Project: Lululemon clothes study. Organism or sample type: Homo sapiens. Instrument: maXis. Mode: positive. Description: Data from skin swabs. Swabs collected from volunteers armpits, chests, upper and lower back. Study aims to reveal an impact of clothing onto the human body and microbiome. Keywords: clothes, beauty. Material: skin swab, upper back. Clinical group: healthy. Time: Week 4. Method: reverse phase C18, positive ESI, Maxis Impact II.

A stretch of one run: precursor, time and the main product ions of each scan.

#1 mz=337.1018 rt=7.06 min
[337.106, 999]
[335.258, 155]
[332.212, 89]
[314.940, 119]
[309.132, 196]
[260.083, 107]
[257.875, 89]
[250.017, 119]
[196.857, 95]

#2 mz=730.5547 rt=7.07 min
[730.555, 999]
[727.023, 89]
[726.073, 89]
[718.083, 89]
[713.563, 201]
[660.724, 89]
[658.816, 186]
[651.298, 134]
[600.734, 97]
[591.380, 179]
[545.681, 45]
[540.501, 82]
[326.164, 179]
[309.220, 164]
[289.232, 224]
[267.164, 268]
[249.206, 194]
[233.172, 149]
[231.160, 149]
[205.040, 119]
[173.155, 306]
[115.109, 306]
[115.071, 157]

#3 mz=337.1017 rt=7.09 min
[335.236, 759]
[330.715, 240]
[209.116, 240]
[196.098, 999]
[137.129, 520]

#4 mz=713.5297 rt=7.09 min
[711.216, 158]
[665.699, 165]
[656.406, 131]
[619.460, 158]
[530.721, 193]
[525.787, 131]
[483.336, 117]
[481.372, 158]
[481.328, 117]
[466.519, 117]
[461.834, 158]
[446.690, 117]
[427.283, 172]
[407.471, 344]
[405.319, 158]
[365.292, 131]
[342.837, 262]
[307.259, 152]
[305.237, 220]
[290.341, 152]
[251.168, 138]
[247.198, 172]
[233.170, 296]
[232.198, 131]
[231.193, 289]
[217.183, 193]
[189.141, 152]
[175.159, 117]
[175.132, 220]
[174.160, 214]
[173.154, 999]
[173.127, 165]
[159.137, 179]
[117.086, 207]
[115.112, 717]
[101.097, 152]

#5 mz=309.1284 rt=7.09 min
[309.131, 999]
[307.192, 144]
[306.864, 201]
[292.850, 208]
[269.287, 151]
[249.888, 187]
[219.219, 101]
[189.004, 201]
[109.107, 309]

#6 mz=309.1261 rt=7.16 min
[309.130, 999]
[245.875, 134]
[218.871, 101]
[203.879, 134]
[191.003, 124]
[181.092, 120]
[93.069, 134]

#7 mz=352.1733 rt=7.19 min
[350.233, 346]
[336.221, 280]
[333.299, 320]
[332.310, 306]
[331.842, 266]
[331.298, 999]
[331.158, 679]
[330.165, 306]
[329.145, 240]
[328.127, 333]
[314.806, 426]
[313.146, 400]
[311.194, 293]
[311.170, 253]
[303.736, 306]
[269.091, 533]
[264.152, 266]
[257.044, 240]
[235.055, 226]
[229.262, 240]
[224.099, 266]
[220.034, 413]
[217.031, 333]
[216.998, 280]
[215.032, 320]
[213.042, 293]
[209.084, 440]
[203.026, 413]
[195.061, 320]
[191.016, 400]
[185.009, 253]
[175.022, 226]
[173.031, 253]
[167.035, 333]
[165.005, 360]
[145.007, 360]

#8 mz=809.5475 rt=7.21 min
[807.534, 566]
[807.047, 566]
[806.968, 466]
[806.504, 599]
[773.548, 765]
[769.195, 466]
[746.923, 999]
[728.614, 632]
[725.939, 500]
[693.966, 732]
[670.739, 433]
[598.642, 532]
[523.270, 466]
[521.363, 765]
[437.320, 666]
[414.098, 500]
[402.234, 699]
[393.124, 566]
[368.075, 399]
[335.228, 466]
[312.922, 399]
[297.218, 699]
[245.079, 732]

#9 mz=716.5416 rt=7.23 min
[716.549, 999]
[713.900, 157]
[713.001, 89]
[700.528, 137]
[699.569, 96]
[678.648, 137]
[657.023, 130]
[633.787, 157]
[617.741, 82]
[578.917, 82]
[578.529, 89]
[568.462, 116]
[438.699, 185]
[368.744, 144]
[347.707, 116]
[309.181, 205]
[294.314, 41]
[291.217, 150]
[198.228, 137]
[184.890, 123]
[177.123, 171]
[117.090, 150]
[97.103, 178]

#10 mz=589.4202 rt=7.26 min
[589.427, 999]
[587.207, 61]
[586.479, 39]
[584.990, 54]
[584.229, 46]
[580.274, 54]
[557.015, 86]
[544.648, 96]
[525.417, 78]
[512.727, 89]
[497.274, 107]
[450.735, 93]
[429.372, 57]
[413.373, 93]
[412.082, 21]
[411.367, 43]
[402.933, 57]
[395.468, 64]
[394.906, 43]
[373.186, 50]
[341.974, 75]
[317.287, 82]
[305.237, 46]
[284.809, 54]
[215.052, 50]
[79.953, 68]

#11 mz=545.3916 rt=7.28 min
[542.804, 567]
[542.538, 486]
[542.456, 459]
[507.859, 405]
[454.030, 540]
[449.290, 513]
[442.377, 324]
[440.795, 459]
[437.178, 432]
[432.423, 594]
[396.106, 945]
[362.836, 648]
[337.101, 594]
[281.170, 189]
[269.169, 999]
[258.118, 405]
[253.271, 486]

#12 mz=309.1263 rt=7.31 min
[309.130, 999]
[293.163, 164]
[291.158, 123]
[289.255, 129]
[274.079, 99]
[264.874, 76]
[258.860, 158]
[256.823, 169]
[247.827, 35]
[236.887, 134]
[219.207, 105]
[218.035, 93]
[184.892, 99]
[172.037, 105]
[139.074, 193]
[115.107, 175]

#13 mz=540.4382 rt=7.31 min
[540.446, 772]
[530.019, 204]
[529.496, 98]
[528.997, 197]
[525.375, 114]
[524.358, 197]
[523.421, 999]
[507.491, 257]
[484.974, 106]
[475.260, 114]
[458.360, 280]
[457.350, 106]
[453.275, 136]
[439.320, 68]
[435.368, 121]
[417.362, 204]
[416.216, 91]
[407.337, 204]
[404.785, 106]
[373.320, 174]
[329.296, 106]
[328.105, 76]
[327.209, 197]
[327.194, 121]
[327.188, 159]
[285.289, 166]
[284.180, 144]
[221.133, 53]
[177.117, 174]
[162.960, 197]
[157.060, 151]
[133.086, 174]
[89.062, 166]
[89.018, 151]

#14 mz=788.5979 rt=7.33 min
[775.565, 187]
[772.673, 198]
[772.586, 219]
[772.308, 187]
[771.577, 354]
[770.737, 187]
[766.728, 291]
[762.554, 229]
[737.862, 344]
[670.254, 198]
[612.969, 396]
[591.099, 344]
[559.321, 219]
[485.334, 187]
[463.359, 531]
[444.651, 198]
[378.960, 260]
[367.212, 260]
[367.121, 229]
[363.831, 291]
[327.197, 187]
[291.217, 177]
[290.235, 250]
[289.257, 312]
[289.229, 229]
[251.195, 427]
[232.204, 229]
[231.192, 500]
[177.147, 291]
[173.931, 219]
[173.153, 770]
[159.114, 271]
[157.120, 291]
[117.088, 437]
[117.047, 437]
[115.115, 999]

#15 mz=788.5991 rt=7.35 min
[788.607, 999]
[772.571, 78]
[771.583, 234]
[729.522, 99]
[679.463, 89]
[622.308, 67]
[603.534, 60]
[599.368, 60]
[565.242, 89]
[536.679, 67]
[529.332, 78]
[524.856, 103]
[483.362, 103]
[469.457, 67]
[433.281, 60]
[425.326, 81]
[358.846, 78]
[325.909, 81]
[289.242, 60]
[271.183, 103]
[259.120, 96]
[251.193, 110]
[251.089, 85]
[233.176, 110]
[232.193, 92]
[231.194, 135]
[191.162, 71]
[184.095, 85]
[175.132, 117]
[173.154, 333]
[159.139, 99]
[158.126, 89]
[117.091, 220]
[115.113, 500]

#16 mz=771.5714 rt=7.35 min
[729.269, 118]
[594.760, 112]
[547.706, 123]
[524.682, 150]
[523.383, 112]
[496.537, 160]
[444.768, 139]
[425.256, 219]
[405.339, 112]
[367.263, 134]
[365.288, 283]
[310.257, 118]
[307.253, 112]
[290.198, 107]
[289.228, 123]
[251.180, 134]
[249.203, 278]
[233.178, 283]
[231.198, 796]
[231.166, 235]
[217.177, 107]
[213.004, 107]
[191.163, 369]
[191.143, 107]
[184.887, 118]
[176.125, 166]
[175.134, 272]
[174.158, 267]
[173.154, 999]
[173.120, 134]
[117.095, 171]
[115.111, 630]
[115.076, 187]
[101.099, 198]
[99.079, 144]
[97.108, 150]

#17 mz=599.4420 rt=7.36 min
[597.278, 999]
[596.490, 864]
[583.945, 729]
[552.793, 486]
[507.110, 486]
[481.223, 756]
[471.660, 513]
[442.834, 459]
[441.406, 486]
[317.185, 567]
[283.181, 459]
[280.243, 837]
[236.838, 540]
[225.033, 459]
[201.166, 648]

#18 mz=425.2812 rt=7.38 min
[425.287, 999]
[423.188, 128]
[415.237, 94]
[409.846, 59]
[406.711, 59]
[378.293, 80]
[322.316, 73]
[265.253, 83]
[253.880, 76]
[230.812, 35]
[183.099, 108]

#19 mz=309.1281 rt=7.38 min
[309.130, 999]
[307.269, 284]
[292.833, 164]
[291.172, 172]
[291.087, 190]
[275.215, 267]
[135.114, 198]

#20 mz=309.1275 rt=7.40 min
[309.131, 999]
[292.829, 156]
[292.206, 293]
[259.861, 275]
[258.861, 202]
[256.208, 275]
[245.226, 247]
[239.888, 137]
[218.868, 192]
[187.878, 174]

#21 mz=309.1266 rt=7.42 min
[309.131, 999]
[306.755, 51]
[299.892, 47]
[291.247, 54]
[287.156, 66]
[239.925, 73]
[121.104, 95]

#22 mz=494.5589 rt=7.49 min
[494.564, 999]
[492.666, 27]
[491.240, 42]
[475.287, 80]
[474.194, 24]
[449.240, 39]
[448.130, 33]
[443.736, 74]
[435.065, 65]
[423.742, 56]
[420.779, 65]
[418.156, 42]
[414.726, 39]
[413.324, 122]
[376.764, 54]
[365.150, 62]
[353.224, 54]
[338.862, 54]
[337.174, 71]
[271.307, 33]
[270.315, 119]
[268.298, 158]
[267.903, 77]
[235.036, 104]
[186.913, 65]
[184.884, 80]
[164.921, 80]
[163.041, 89]
[90.977, 80]

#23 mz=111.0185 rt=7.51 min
[109.017, 943]
[106.017, 749]
[103.038, 333]
[100.033, 999]
[100.013, 943]

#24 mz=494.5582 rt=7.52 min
[492.498, 400]
[478.200, 400]
[472.201, 866]
[471.189, 400]
[377.697, 500]
[338.111, 866]
[326.923, 699]
[270.318, 466]
[267.197, 733]
[255.119, 599]
[251.803, 599]
[231.896, 599]
[219.957, 200]
[187.003, 999]
[149.091, 533]

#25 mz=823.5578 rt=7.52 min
[821.566, 705]
[810.320, 529]
[809.736, 352]
[802.008, 411]
[738.505, 411]
[614.859, 558]
[552.241, 500]
[516.662, 323]
[491.699, 558]
[486.396, 176]
[477.082, 734]
[448.742, 441]
[439.000, 529]
[425.194, 500]
[423.312, 411]
[386.729, 617]
[329.969, 852]
[263.227, 676]
[245.229, 352]
[231.154, 793]
[91.052, 999]

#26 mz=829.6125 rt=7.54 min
[774.097, 97]
[599.422, 97]
[541.396, 86]
[541.307, 97]
[504.983, 79]
[481.382, 86]
[464.375, 79]
[425.306, 97]
[367.270, 101]
[348.283, 101]
[309.239, 101]
[307.251, 79]
[291.212, 123]
[290.242, 131]
[289.235, 90]
[249.214, 86]
[233.197, 131]
[233.176, 94]
[232.199, 131]
[231.195, 266]
[217.193, 131]
[192.163, 105]
[191.163, 131]
[189.148, 101]
[177.115, 101]
[175.135, 101]
[174.158, 202]
[174.117, 105]
[173.153, 999]
[160.138, 75]
[135.101, 105]
[117.091, 172]
[116.080, 105]
[115.111, 539]
[115.078, 109]
[101.097, 94]

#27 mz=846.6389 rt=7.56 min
[831.638, 205]
[829.628, 262]
[808.005, 328]
[651.705, 180]
[641.476, 164]
[573.316, 205]
[547.650, 180]
[505.350, 205]
[501.342, 164]
[483.717, 180]
[481.237, 180]
[465.341, 229]
[465.311, 180]
[445.180, 229]
[423.324, 295]
[379.922, 180]
[337.105, 188]
[313.200, 229]
[289.232, 188]
[250.213, 238]
[249.225, 287]
[234.179, 213]
[232.203, 393]
[231.195, 360]
[226.113, 229]
[175.159, 188]
[174.154, 188]
[173.154, 975]
[159.137, 172]
[155.977, 213]
[118.097, 254]
[117.092, 721]
[116.120, 180]
[115.112, 999]
[101.093, 246]
[101.059, 254]

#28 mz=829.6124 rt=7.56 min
[815.607, 83]
[756.835, 56]
[699.417, 61]
[538.374, 68]
[486.059, 68]
[405.313, 109]
[389.295, 63]
[367.266, 96]
[349.255, 66]
[311.230, 73]
[307.251, 66]
[304.225, 56]
[291.215, 172]
[290.247, 81]
[289.235, 157]
[251.184, 61]
[250.212, 170]
[249.209, 170]
[233.177, 139]
[232.197, 230]
[231.196, 440]
[192.169, 63]
[191.163, 91]
[189.144, 63]
[175.130, 157]
[173.214, 68]
[173.154, 999]
[173.039, 61]
[159.199, 71]
[117.090, 164]
[116.114, 58]
[115.140, 89]
[115.111, 339]
[115.090, 78]
[102.099, 58]
[101.100, 99]

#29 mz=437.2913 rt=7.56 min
[437.298, 999]
[435.308, 85]
[435.215, 60]
[423.332, 76]
[421.168, 57]
[333.226, 71]
[263.127, 49]
[196.139, 57]
[173.157, 52]
[115.113, 93]
[81.029, 46]

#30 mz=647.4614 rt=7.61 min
[647.471, 999]
[645.473, 42]
[645.306, 53]
[644.608, 42]
[644.002, 35]
[634.390, 88]
[634.094, 64]
[619.407, 55]
[604.573, 35]
[512.737, 33]
[478.023, 42]
[464.711, 26]
[455.004, 44]
[451.066, 13]
[413.289, 37]
[406.712, 44]
[404.827, 33]
[347.139, 40]
[329.167, 37]
[289.138, 29]
[247.048, 53]
[239.118, 42]
[201.045, 62]
[134.057, 13]

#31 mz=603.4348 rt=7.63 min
[603.441, 999]
[601.472, 96]
[600.437, 62]
[599.505, 25]
[598.180, 46]
[597.230, 49]
[595.402, 86]
[595.144, 25]
[582.781, 43]
[564.580, 52]
[555.606, 55]
[546.654, 83]
[403.761, 40]
[317.291, 46]
[272.197, 71]
[239.136, 65]
[203.024, 65]
[199.023, 62]
[175.141, 89]
[133.092, 80]
[117.092, 105]

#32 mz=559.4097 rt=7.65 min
[559.418, 999]
[557.523, 41]
[557.481, 28]
[556.456, 30]
[541.636, 58]
[540.437, 32]
[503.788, 17]
[503.310, 47]
[436.958, 47]
[422.366, 41]
[415.668, 58]
[335.192, 49]
[310.921, 24]
[198.035, 34]
[169.080, 41]
[115.071, 36]

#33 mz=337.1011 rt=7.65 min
[337.104, 999]
[318.922, 217]
[267.073, 152]
[208.063, 163]
[175.149, 179]

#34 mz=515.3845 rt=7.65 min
[515.391, 999]
[503.221, 77]
[496.010, 52]
[495.362, 50]
[486.779, 44]
[464.706, 77]
[436.346, 58]
[420.244, 41]
[404.449, 55]
[255.052, 66]
[209.078, 83]
[177.007, 61]
[162.907, 50]
[140.964, 50]
[99.093, 69]

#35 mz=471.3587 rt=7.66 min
[471.365, 999]
[468.767, 182]
[468.530, 91]
[466.059, 68]
[411.751, 85]
[410.096, 62]
[408.964, 114]
[372.686, 182]
[352.020, 165]
[318.964, 79]
[300.945, 91]
[272.970, 85]
[259.104, 108]
[242.930, 170]
[222.980, 193]
[220.060, 165]
[192.177, 114]

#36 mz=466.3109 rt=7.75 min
[463.826, 333]
[430.678, 350]
[429.282, 533]
[425.721, 483]
[389.248, 466]
[347.258, 416]
[331.210, 549]
[289.246, 516]
[273.220, 466]
[272.145, 400]
[249.203, 333]
[242.272, 516]
[231.209, 549]
[214.151, 466]
[175.136, 533]
[174.162, 483]
[173.178, 400]
[173.150, 516]
[173.128, 500]
[115.114, 999]

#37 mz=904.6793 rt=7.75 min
[902.168, 232]
[901.983, 353]
[900.692, 244]
[897.413, 292]
[894.600, 329]
[888.677, 305]
[888.617, 280]
[888.576, 244]
[887.665, 378]
[881.987, 256]
[834.294, 256]
[792.551, 256]
[563.389, 439]
[482.391, 256]
[447.280, 232]
[399.176, 256]
[389.244, 280]
[349.295, 329]
[343.214, 280]
[339.912, 292]
[307.248, 329]
[291.213, 414]
[249.219, 390]
[233.175, 670]
[231.198, 780]
[191.138, 232]
[175.136, 305]
[174.157, 926]
[173.154, 999]
[157.123, 268]
[135.092, 219]
[117.090, 317]
[116.114, 804]
[115.113, 439]
[100.081, 353]
[99.079, 378]

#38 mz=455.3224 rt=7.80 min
[445.325, 200]
[429.315, 215]
[429.285, 466]
[427.304, 192]
[411.767, 141]
[394.301, 207]
[392.831, 178]
[387.274, 178]
[385.266, 141]
[371.241, 414]
[364.820, 155]
[347.287, 170]
[314.202, 155]
[309.216, 178]
[307.257, 200]
[291.217, 229]
[234.182, 155]
[233.171, 303]
[231.201, 355]
[185.137, 229]
[175.165, 629]
[175.134, 392]
[174.154, 170]
[173.153, 999]
[173.015, 163]
[117.093, 703]
[116.894, 148]
[115.113, 429]
[115.090, 311]
[101.095, 289]
[99.097, 178]
[82.036, 155]
[81.031, 488]

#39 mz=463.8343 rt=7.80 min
[445.277, 320]
[431.286, 410]
[371.234, 346]
[367.949, 320]
[289.230, 307]
[252.192, 333]
[226.937, 346]
[226.149, 397]
[215.163, 384]
[214.156, 397]
[197.114, 397]
[174.159, 384]
[173.155, 999]
[171.028, 320]
[158.121, 487]
[118.094, 320]
[117.120, 320]
[117.088, 359]
[115.112, 819]
[115.080, 346]
[101.093, 397]
[82.948, 448]
[81.029, 371]

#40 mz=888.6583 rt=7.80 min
[880.567, 96]
[844.379, 104]
[692.959, 135]
[657.489, 96]
[463.354, 108]
[432.676, 96]
[423.332, 104]
[407.304, 131]
[406.350, 100]
[405.315, 104]
[366.292, 111]
[347.282, 135]
[339.211, 104]
[308.251, 96]
[307.241, 108]
[289.239, 154]
[249.222, 108]
[249.202, 96]
[247.183, 100]
[247.160, 104]
[234.186, 150]
[233.174, 380]
[232.203, 131]
[231.195, 457]
[215.160, 123]
[191.129, 108]
[189.145, 211]
[175.136, 227]
[174.157, 254]
[173.154, 999]
[159.142, 115]
[118.097, 119]
[117.097, 204]
[116.116, 111]
[115.112, 407]
[115.082, 127]
